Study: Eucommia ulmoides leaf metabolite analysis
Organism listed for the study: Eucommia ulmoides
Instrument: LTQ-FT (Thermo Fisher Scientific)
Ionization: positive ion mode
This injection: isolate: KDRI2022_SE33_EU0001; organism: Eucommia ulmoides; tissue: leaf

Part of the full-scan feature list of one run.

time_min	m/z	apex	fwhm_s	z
30.47	529.262	9.4e4	12	1
30.58	829.352	8.2e4	13	1
30.61	503.192	2.2e5	13	1
30.61	376.038	2.2e5	33	1
30.61	538.229	1.4e5	13	1
30.61	543.184	1.0e5	13	-
30.61	810.918	7.9e4	239	-
30.65	846.268	1.7e5	14	1
30.65	235.181	1.2e5	52	-
30.65	579.150	1.2e5	13	1
30.68	829.241	1.6e5	14	1
30.68	851.223	1.0e5	11	1
30.84	261.094	9.4e4	11	-
30.92	1043.389	1.7e6	13	1
30.92	1043.361	2.8e5	13	1
30.92	1043.317	2.8e5	13	1
30.92	521.694	1.2e5	13	-
30.92	1065.343	9.6e4	13	1
30.95	522.197	4.4e6	15	1
30.95	522.179	8.4e5	15	1
30.95	522.190	6.6e5	18	1
30.95	1065.371	3.4e5	13	1
30.95	261.099	2.4e5	13	-
30.95	261.094	1.9e5	11	-
30.95	1060.416	1.8e5	13	1
30.95	360.144	1.4e5	9	1
30.95	539.224	1.3e5	18	1
30.95	541.171	1.3e5	18	2
30.95	1043.427	9.2e4	11	1
30.95	261.101	8.7e4	15	2
30.95	801.767	8.6e4	11	2
30.95	544.159	8.2e4	20	1
30.99	544.179	4.6e5	20	1
30.99	376.038	2.3e5	48	1
31.02	1028.472	1.5e5	12	1
31.02	1045.498	1.0e5	12	1
31.06	524.307	3.4e5	12	1
31.06	235.181	1.2e5	38	1
31.10	507.280	4.9e5	12	1
31.10	529.262	3.5e5	12	1
